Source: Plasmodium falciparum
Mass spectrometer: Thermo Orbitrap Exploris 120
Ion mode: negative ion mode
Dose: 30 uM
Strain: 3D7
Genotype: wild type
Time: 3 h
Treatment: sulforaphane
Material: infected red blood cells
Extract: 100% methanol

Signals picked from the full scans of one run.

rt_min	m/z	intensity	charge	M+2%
5.82	111.000	1.8e5	-	-
5.82	585.383	9.6e4	-	-
5.82	404.761	8.6e4	-	-
5.82	236.125	8.5e4	-	-
5.82	461.160	7.0e4	-	-
5.83	593.355	7.0e4	-	-
5.85	462.246	1.5e5	-	-
5.85	299.259	8.5e4	-	-
5.85	311.223	6.7e4	-	-
5.85	207.012	6.6e4	-	-
5.86	135.971	3.1e5	-	-
5.86	93.034	1.4e5	-	-
5.86	261.113	9.0e4	-	-
5.86	393.263	6.9e4	-	-
5.88	75.011	1.2e5	-	-
5.88	206.163	7.6e4	-	-
5.88	692.461	7.3e4	-	-
5.88	294.135	6.9e4	-	-
5.89	221.155	6.5e5	-	-
5.89	221.082	4.7e5	-	-
5.89	309.170	1.6e5	-	-
5.89	394.270	1.5e5	-	-
5.89	342.134	1.4e5	-	-
5.89	496.326	7.9e4	-	-
5.89	235.134	7.6e4	-	-
5.89	725.494	7.1e4	-	-
5.89	661.395	6.6e4	-	-
5.91	239.112	1.4e5	-	-
5.91	435.227	1.0e5	-	-
5.91	368.227	7.0e4	-	-
5.91	379.753	6.8e4	-	-
5.92	235.121	5.4e5	-	-
5.92	87.617	1.7e5	-	-
5.92	230.155	9.4e4	-	-
5.92	209.155	7.9e4	-	-
5.94	196.984	1.9e5	-	-
5.94	253.144	1.3e5	-	-
5.95	295.182	1.9e5	-	-
5.95	678.445	1.3e5	-	-
5.95	293.165	8.8e4	-	-
5.95	199.134	6.8e4	-	-
5.97	381.203	5.3e5	-	-
5.97	421.227	1.6e5	-	-
5.97	180.034	1.2e5	-	-
5.97	293.206	1.1e5	-	-
5.97	496.307	9.1e4	-	-
5.97	309.175	8.9e4	-	-
5.97	240.143	8.9e4	-	-
5.98	775.531	1.1e5	-	-
5.98	294.199	6.9e4	-	-
6.00	306.219	5.5e5	-	-
6.00	400.253	3.4e5	1	-
6.00	87.617	2.1e5	-	-
6.00	691.458	1.8e5	-	-
6.00	571.368	1.8e5	-	-
6.00	220.147	1.4e5	-	-
6.00	251.096	7.8e4	-	-
6.00	107.934	7.4e4	-	-
6.01	845.575	1.9e5	-	-
6.01	495.323	1.8e5	-	-
6.01	887.565	1.4e5	-	-
6.01	700.529	1.2e5	-	-
6.01	803.564	8.7e4	-	-
6.01	857.519	7.1e4	-	-
6.03	91.030	5.1e5	-	-
6.03	319.231	3.7e5	-	-
6.03	677.442	3.1e5	-	-
6.03	801.577	2.0e5	-	-
6.03	391.297	1.5e5	-	-
6.03	132.992	1.4e5	-	-
6.03	382.206	1.3e5	-	-
6.03	77.014	8.5e4	-	-
6.03	138.020	8.2e4	-	-
6.03	85.004	8.1e4	-	-
6.03	262.145	8.0e4	-	-
6.03	675.488	7.9e4	-	-
6.04	845.640	2.6e5	1	-
6.04	809.517	2.2e5	-	-
6.04	389.270	2.2e5	-	-
6.04	328.155	1.7e5	-	-
6.04	833.519	1.7e5	-	-
6.04	804.576	1.7e5	-	-
6.04	353.200	1.6e5	-	-
6.04	911.566	1.2e5	1	-
6.04	222.158	1.0e5	-	-
6.04	339.185	9.6e4	-	-
6.04	783.502	9.5e4	-	-
6.04	277.194	7.2e4	-	-
6.06	784.514	5.9e5	1	-
6.06	367.224	2.9e5	-	-
6.06	736.492	2.3e5	-	-
6.06	239.092	1.6e5	-	-
6.06	722.513	1.1e5	-	-
6.06	984.724	1.0e5	-	-
6.06	888.569	8.2e4	-	-
6.06	572.371	7.6e4	-	-
6.07	116.934	6.2e5	-	-
6.07	842.556	2.8e5	-	-
6.07	885.550	2.6e5	1	-
6.07	105.936	1.8e5	-	-
